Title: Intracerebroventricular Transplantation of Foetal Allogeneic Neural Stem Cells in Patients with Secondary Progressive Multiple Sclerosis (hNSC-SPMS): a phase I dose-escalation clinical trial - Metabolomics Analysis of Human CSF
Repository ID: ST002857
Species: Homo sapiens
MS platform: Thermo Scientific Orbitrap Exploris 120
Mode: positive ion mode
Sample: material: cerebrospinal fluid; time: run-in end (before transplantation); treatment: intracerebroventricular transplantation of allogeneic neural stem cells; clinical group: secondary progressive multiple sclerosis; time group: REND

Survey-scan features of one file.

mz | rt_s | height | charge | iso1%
143.959 | 1 | 1.6e5 | - | -
92.014 | 2 | 5.7e4 | - | -
115.964 | 3 | 3.0e5 | - | -
78.500 | 3 | 6.5e4 | - | -
457.171 | 3 | 5.5e4 | - | -
221.985 | 3 | 4.6e4 | - | -
138.480 | 3 | 1.4e5 | - | -
296.538 | 3 | 6.6e4 | - | -
154.044 | 3 | 5.1e4 | - | -
249.957 | 3 | 5.1e4 | - | -
305.899 | 3 | 3.4e5 | - | -
328.915 | 3 | 2.7e5 | - | -
161.969 | 3 | 1.5e5 | - | -
111.024 | 3 | 6.5e4 | - | -
277.860 | 3 | 5.9e4 | - | -
160.006 | 3 | 5.9e4 | - | -
103.956 | 3 | 4.8e4 | - | -
167.999 | 3 | 2.6e5 | - | -
101.012 | 3 | 1.5e5 | - | -
116.524 | 3 | 1.1e5 | - | -
286.892 | 3 | 7.7e4 | - | -
100.040 | 3 | 7.7e4 | - | -
118.943 | 3 | 6.6e4 | - | -
143.963 | 3 | 5.3e4 | - | -
295.883 | 3 | 4.9e4 | - | -
119.523 | 3 | 4.8e4 | - | -
285.894 | 4 | 1.7e5 | - | -
183.982 | 4 | 5.7e4 | - | -
119.536 | 4 | 5.7e4 | - | -
336.803 | 4 | 5.7e4 | - | -
125.964 | 4 | 5.4e4 | - | -
334.046 | 4 | 5.1e4 | - | -
138.995 | 4 | 4.9e4 | - | -
195.993 | 4 | 3.7e5 | - | -
113.030 | 4 | 8.9e4 | - | -
235.960 | 4 | 8.4e4 | - | -
191.001 | 4 | 6.0e4 | - | -
282.883 | 4 | 5.2e4 | - | -
143.959 | 4 | 1.8e5 | - | -
149.988 | 4 | 8.2e4 | - | -
96.010 | 4 | 6.2e4 | - | -
290.913 | 4 | 5.6e4 | - | -
132.977 | 4 | 5.0e4 | - | -
195.123 | 4 | 4.7e4 | - | -
119.029 | 5 | 2.0e5 | - | -
181.996 | 5 | 1.1e5 | - | -
306.895 | 5 | 7.1e4 | - | -
127.972 | 5 | 5.2e4 | - | -
153.127 | 5 | 5.1e4 | - | -
224.992 | 5 | 5.1e4 | - | -
130.905 | 5 | 4.9e4 | - | -
226.954 | 5 | 4.8e4 | - | -
184.986 | 5 | 7.8e5 | - | -
114.022 | 5 | 5.4e4 | - | -
213.946 | 5 | 5.2e4 | - | -
109.524 | 5 | 5.0e4 | - | -
115.964 | 5 | 2.9e5 | - | -
113.030 | 5 | 8.5e4 | - | -
122.964 | 5 | 5.8e4 | - | -
115.017 | 5 | 5.0e4 | - | -
163.984 | 5 | 4.7e4 | - | -
112.520 | 6 | 1.0e5 | - | -
100.513 | 6 | 7.7e4 | - | -
78.500 | 6 | 7.1e4 | - | -
102.128 | 6 | 6.4e4 | - | -
67.996 | 6 | 6.1e4 | - | -
141.983 | 6 | 5.7e4 | - | -
447.100 | 6 | 5.6e4 | - | -
101.012 | 6 | 1.1e5 | - | -
77.500 | 6 | 7.2e4 | - | -
305.247 | 6 | 5.0e4 | - | -
118.086 | 7 | 7.2e5 | - | -
115.964 | 7 | 2.9e5 | - | -
98.502 | 7 | 5.3e4 | - | -
116.053 | 7 | 5.1e4 | - | -
90.507 | 7 | 7.0e5 | - | -
153.091 | 7 | 4.6e4 | - | -
161.970 | 8 | 1.4e5 | - | -
90.507 | 8 | 7.6e5 | - | -
143.959 | 9 | 1.1e5 | - | -
87.506 | 9 | 7.4e4 | - | -
90.507 | 10 | 7.0e5 | - | -
115.964 | 10 | 2.4e5 | - | -
104.071 | 10 | 5.3e4 | - | -
90.507 | 10 | 7.2e5 | - | -
107.020 | 10 | 2.1e5 | - | -
181.995 | 10 | 5.1e4 | - | -
249.593 | 11 | 4.8e4 | - | -
167.107 | 11 | 4.7e4 | - | -
143.959 | 11 | 1.1e5 | - | -
112.520 | 11 | 7.6e4 | - | -
90.507 | 11 | 6.8e5 | - | -
72.937 | 11 | 5.0e4 | - | -
113.029 | 12 | 6.9e4 | - | -
77.500 | 12 | 5.1e4 | - | -
355.284 | 12 | 4.7e4 | - | -
181.996 | 12 | 6.2e4 | - | -
87.506 | 12 | 7.6e4 | - | -
113.071 | 12 | 5.5e4 | - | -
101.012 | 13 | 8.7e4 | - | -
313.237 | 13 | 4.9e4 | - | -
171.102 | 13 | 4.8e4 | - | -
143.959 | 14 | 1.1e5 | - | -
113.029 | 14 | 6.2e4 | - | -
101.060 | 14 | 6.1e4 | - | -
119.090 | 14 | 5.3e4 | - | -
179.493 | 14 | 5.1e4 | - | -
98.060 | 15 | 5.0e4 | - | -
101.012 | 15 | 1.0e5 | - | -
78.500 | 15 | 7.1e4 | - | -
86.506 | 16 | 5.9e4 | - | -
119.029 | 16 | 1.0e5 | - | -
98.016 | 16 | 7.2e4 | - | -
481.158 | 16 | 4.6e4 | - | -
115.964 | 16 | 2.2e5 | - | -
113.029 | 16 | 6.3e4 | - | -
149.956 | 17 | 9.2e4 | - | -
68.993 | 17 | 5.6e5 | - | -
90.507 | 17 | 5.6e5 | - | -
254.220 | 17 | 5.4e4 | - | -
143.959 | 17 | 1.1e5 | - | -
87.044 | 17 | 6.2e4 | - | -
159.962 | 18 | 6.8e4 | - | -
95.086 | 18 | 5.0e4 | - | -
119.029 | 18 | 1.4e5 | - | -
90.507 | 19 | 5.6e5 | - | -
87.505 | 19 | 5.6e4 | - | -
186.993 | 19 | 5.5e4 | - | -
193.989 | 19 | 4.6e4 | - | -
98.016 | 19 | 9.1e4 | - | -
101.012 | 19 | 8.4e4 | - | -
115.964 | 20 | 2.2e5 | - | -
292.376 | 20 | 5.1e4 | - | -
68.993 | 20 | 6.4e5 | - | -
90.507 | 20 | 4.7e5 | - | -
119.029 | 20 | 1.2e5 | - | -
101.012 | 20 | 1.0e5 | - | -
87.506 | 20 | 6.8e4 | - | -
112.519 | 20 | 5.1e4 | - | -
171.102 | 20 | 5.0e4 | - | -
303.884 | 21 | 8.1e4 | - | -
89.002 | 21 | 5.8e4 | - | -
78.500 | 21 | 5.2e4 | - | -
275.889 | 22 | 5.8e4 | - | -
92.504 | 22 | 5.1e4 | - | -
112.520 | 23 | 6.1e4 | - | -
90.507 | 24 | 5.5e5 | - | -
119.029 | 24 | 1.0e5 | - | -
99.515 | 24 | 5.2e4 | - | -
235.960 | 24 | 4.6e4 | - | -
181.996 | 25 | 5.5e4 | - | -
98.016 | 26 | 8.6e4 | - | -
119.029 | 26 | 1.0e5 | - | -
115.964 | 27 | 2.1e5 | - | -
112.520 | 27 | 6.5e4 | - | -
113.030 | 27 | 6.2e4 | - | -
87.506 | 27 | 5.2e4 | - | -
143.959 | 28 | 1.0e5 | - | -
133.050 | 28 | 5.5e4 | - | -
333.291 | 28 | 5.4e4 | - | -
101.012 | 28 | 7.9e4 | - | -
100.112 | 28 | 4.8e4 | - | -
184.961 | 28 | 4.8e4 | - | -
90.507 | 29 | 4.6e5 | - | -
74.060 | 29 | 4.9e4 | - | -
68.993 | 29 | 5.2e5 | - | -
311.222 | 29 | 5.7e4 | - | -
85.029 | 30 | 5.3e4 | - | -
184.986 | 30 | 4.7e5 | - | -
115.964 | 30 | 1.8e5 | - | -
98.016 | 30 | 7.5e4 | - | -
119.029 | 31 | 1.0e5 | - | -
143.959 | 31 | 1.2e5 | - | -
106.520 | 31 | 4.7e4 | - | -
90.507 | 32 | 5.1e5 | - | -
159.965 | 32 | 8.6e4 | - | -
112.520 | 32 | 6.9e4 | - | -
185.154 | 32 | 4.9e4 | - | -
90.508 | 33 | 5.7e5 | - | -
86.506 | 33 | 5.5e4 | - | -
365.194 | 33 | 4.9e4 | - | -
107.020 | 33 | 2.0e5 | - | -
119.029 | 33 | 1.2e5 | - | -
118.086 | 33 | 8.1e5 | - | -
68.993 | 34 | 5.9e5 | - | -
156.066 | 34 | 4.9e4 | - | -
87.092 | 34 | 4.8e4 | - | -
143.107 | 34 | 4.7e4 | - | -
98.016 | 34 | 1.1e5 | - | -
113.030 | 34 | 7.7e4 | - | -
101.012 | 34 | 8.2e4 | - | -
87.506 | 34 | 6.8e4 | - | -
286.892 | 34 | 5.6e4 | - | -
89.011 | 35 | 5.5e4 | - | -
124.041 | 35 | 3.2e5 | - | -
109.561 | 35 | 1.9e5 | - | -
341.924 | 35 | 1.4e5 | - | -
274.945 | 35 | 1.3e5 | - | -
155.502 | 35 | 1.3e5 | - | -
273.950 | 36 | 7.2e5 | - | -
103.053 | 36 | 6.5e5 | - | -
296.966 | 36 | 5.8e5 | 1 | 12
85.045 | 36 | 4.9e5 | - | -
98.035 | 36 | 4.3e5 | - | -
167.013 | 36 | 3.8e5 | - | -
243.054 | 36 | 3.0e5 | - | -
91.028 | 36 | 2.4e5 | - | -
282.031 | 36 | 2.2e5 | - | -
232.923 | 36 | 1.9e5 | - | -
253.944 | 36 | 1.7e5 | - | -
134.989 | 36 | 1.6e5 | - | -
318.071 | 36 | 1.6e5 | - | -
317.573 | 36 | 1.6e5 | - | -
111.519 | 36 | 1.5e5 | - | -
244.052 | 36 | 1.0e5 | - | -
92.522 | 36 | 9.9e4 | - | -
143.994 | 36 | 9.2e4 | - | -
232.173 | 36 | 7.3e4 | - | -
139.527 | 36 | 7.5e5 | - | -
168.051 | 36 | 7.0e5 | - | -
124.041 | 36 | 6.9e5 | - | -
71.531 | 36 | 4.9e5 | - | -
218.157 | 36 | 3.9e5 | 2 | 35
142.035 | 36 | 3.3e5 | - | -
147.025 | 36 | 2.8e5 | - | -
143.997 | 36 | 2.8e5 | - | -
156.014 | 36 | 2.7e5 | - | -
119.014 | 36 | 2.7e5 | - | -
107.040 | 36 | 2.5e5 | - | -
172.045 | 36 | 2.3e5 | - | -
182.962 | 36 | 2.3e5 | - | -
103.051 | 36 | 2.1e5 | - | -
134.045 | 36 | 2.1e5 | - | -
245.995 | 36 | 2.0e5 | - | -
318.908 | 36 | 2.0e5 | - | -
425.952 | 36 | 2.0e5 | 1 | 43
110.542 | 36 | 1.8e5 | - | -
128.520 | 36 | 1.7e5 | - | -
424.956 | 36 | 1.7e5 | - | -
86.993 | 36 | 1.7e5 | - | -
129.015 | 36 | 1.6e5 | - | -
177.024 | 36 | 1.4e5 | - | -
146.497 | 36 | 1.3e5 | - | -
72.530 | 36 | 1.3e5 | - | -
170.030 | 36 | 1.2e5 | - | -
214.912 | 36 | 1.2e5 | - | -
231.035 | 36 | 1.2e5 | - | -
263.003 | 36 | 1.1e5 | - | -
399.259 | 36 | 1.1e5 | - | -
140.056 | 36 | 1.0e5 | - | -
300.898 | 36 | 8.9e4 | - | -
184.046 | 36 | 7.5e4 | - | -
73.027 | 36 | 7.3e4 | - | -
218.984 | 36 | 8.1e5 | 1 | 21
170.041 | 36 | 7.3e5 | - | -
103.053 | 36 | 6.0e5 | - | -
244.947 | 36 | 4.6e5 | - | -
97.053 | 36 | 4.4e5 | - | -
286.959 | 36 | 3.6e5 | - | -
156.051 | 36 | 3.5e5 | - | -
261.005 | 36 | 3.3e5 | - | -
239.967 | 36 | 3.1e5 | - | -
284.021 | 36 | 3.0e5 | - | -
286.026 | 36 | 2.7e5 | - | -
423.955 | 36 | 2.6e5 | - | -
75.032 | 36 | 2.6e5 | - | -
400.939 | 36 | 2.5e5 | - | -
280.563 | 36 | 2.4e5 | - | -
152.032 | 36 | 2.3e5 | - | -
195.061 | 36 | 2.3e5 | - | -
129.018 | 36 | 2.2e5 | - | -
103.561 | 36 | 2.1e5 | - | -
140.526 | 36 | 2.1e5 | - | -
257.977 | 36 | 2.1e5 | - | -
270.031 | 36 | 1.9e5 | - | -
140.028 | 36 | 1.6e5 | - | -
337.970 | 36 | 1.6e5 | - | -
122.537 | 36 | 1.5e5 | - | -
88.023 | 36 | 1.5e5 | - | -
382.929 | 36 | 1.3e5 | - | -
242.995 | 36 | 1.3e5 | - | -
260.010 | 36 | 1.2e5 | - | -
268.948 | 36 | 1.2e5 | - | -
227.944 | 36 | 1.2e5 | - | -
287.959 | 36 | 1.2e5 | - | -
104.542 | 36 | 1.2e5 | - | -
90.047 | 36 | 1.1e5 | - | -
69.032 | 36 | 1.1e5 | - | -
221.618 | 36 | 1.0e5 | - | -
202.971 | 36 | 1.0e5 | - | -
104.053 | 36 | 9.0e4 | - | -
104.035 | 36 | 8.7e4 | - | -
119.515 | 36 | 8.7e4 | - | -
111.061 | 36 | 8.3e4 | - | -
227.984 | 36 | 7.9e4 | - | -
216.951 | 36 | 7.7e4 | - | -
283.026 | 36 | 7.7e4 | - | -
206.044 | 36 | 7.1e4 | - | -
103.543 | 36 | 5.6e5 | - | -
97.552 | 36 | 5.1e5 | - | -
82.039 | 36 | 4.9e5 | - | -
448.291 | 36 | 4.1e5 | - | -
118.035 | 36 | 3.8e5 | - | -
233.618 | 36 | 3.0e5 | - | -
103.548 | 36 | 3.0e5 | - | -
280.063 | 36 | 3.0e5 | - | -
317.072 | 36 | 2.7e5 | - | -
93.039 | 36 | 2.7e5 | - | -
84.035 | 36 | 2.6e5 | - | -
284.080 | 36 | 2.4e5 | - | -
242.623 | 36 | 2.4e5 | 2 | 41
130.522 | 36 | 2.1e5 | - | -
90.045 | 36 | 1.7e5 | - | -
201.974 | 36 | 1.6e5 | - | -
164.067 | 36 | 1.6e5 | - | -
239.016 | 36 | 1.2e5 | - | -
92.540 | 36 | 1.1e5 | - | -
114.559 | 36 | 9.9e4 | - | -
508.189 | 36 | 9.8e4 | - | -
402.936 | 36 | 9.6e4 | - | -
188.128 | 36 | 9.5e4 | - | -
177.051 | 36 | 9.1e4 | - | -
159.014 | 36 | 8.7e4 | - | -
373.105 | 36 | 6.1e4 | - | -
103.552 | 37 | 7.7e5 | - | -
103.055 | 37 | 5.1e5 | - | -
165.051 | 37 | 3.5e5 | - | -
95.546 | 37 | 2.8e5 | - | -
309.974 | 37 | 2.6e5 | - | -
87.534 | 37 | 1.9e5 | - | -
108.073 | 37 | 1.9e5 | - | -
161.029 | 37 | 1.8e5 | - | -
78.037 | 37 | 1.4e5 | - | -
116.587 | 37 | 1.3e5 | - | -
471.208 | 37 | 1.3e5 | - | -
206.649 | 37 | 1.2e5 | - | -
174.025 | 37 | 1.1e5 | - | -
149.597 | 37 | 1.0e5 | - | -
286.019 | 37 | 8.2e4 | - | -
99.033 | 37 | 7.9e4 | - | -
84.045 | 37 | 4.3e5 | - | -
325.089 | 37 | 3.0e5 | - | -
268.014 | 37 | 2.7e5 | - | -
130.086 | 37 | 2.3e5 | - | -
80.532 | 37 | 2.1e5 | - | -
76.039 | 37 | 1.8e5 | - | -
401.940 | 37 | 1.7e5 | - | -
80.034 | 37 | 1.6e5 | - | -
133.097 | 37 | 1.6e5 | - | -
288.956 | 37 | 1.4e5 | - | -
311.972 | 37 | 1.3e5 | - | -
355.980 | 37 | 1.2e5 | - | -
304.969 | 37 | 1.1e5 | - | -
192.062 | 37 | 1.1e5 | - | -
99.044 | 37 | 1.1e5 | - | -
172.039 | 37 | 1.0e5 | - | -
258.963 | 37 | 9.3e4 | - | -
188.176 | 37 | 8.9e4 | - | -
197.078 | 37 | 8.9e4 | - | -
270.946 | 37 | 8.7e4 | - | -
74.096 | 37 | 8.0e5 | - | -
156.077 | 37 | 3.9e5 | - | -
160.181 | 37 | 2.8e5 | - | -
116.071 | 37 | 1.0e5 | - | -
291.976 | 37 | 5.3e5 | - | -
404.923 | 37 | 3.5e5 | - | -
472.910 | 37 | 3.3e5 | 1 | 36
250.950 | 37 | 3.2e5 | - | -
540.899 | 37 | 2.8e5 | - | -
608.886 | 37 | 2.5e5 | - | -
426.917 | 37 | 2.5e5 | - | -
177.996 | 37 | 2.5e5 | - | -
203.223 | 37 | 1.9e5 | - | -
290.943 | 37 | 1.2e5 | - | -
293.974 | 37 | 1.2e5 | - | -
354.946 | 37 | 1.1e5 | - | -
304.894 | 38 | 3.5e5 | - | -
727.864 | 38 | 2.5e5 | - | -
372.882 | 38 | 2.0e5 | - | -
358.930 | 38 | 1.8e5 | - | -
562.893 | 38 | 1.5e5 | - | -
874.835 | 38 | 1.2e5 | - | -
494.905 | 38 | 1.1e5 | - | -
704.368 | 38 | 9.6e4 | - | -
236.907 | 38 | 8.2e4 | - | -
246.945 | 38 | 7.9e4 | - | -
590.887 | 38 | 7.4e5 | 1 | 38
953.320 | 38 | 1.9e5 | - | -
288.918 | 38 | 1.8e5 | - | -
782.850 | 38 | 7.0e5 | 1 | 38
714.863 | 38 | 6.3e5 | 2 | 48
918.825 | 38 | 4.2e5 | 2 | 72
749.357 | 38 | 3.5e5 | - | -
561.128 | 38 | 3.3e5 | - | -
381.298 | 38 | 3.2e5 | - | -
817.345 | 38 | 3.0e5 | - | -
783.352 | 38 | 2.8e5 | 2 | 94
646.875 | 38 | 2.6e5 | - | -
660.872 | 38 | 2.2e5 | - | -
885.333 | 38 | 2.1e5 | - | -
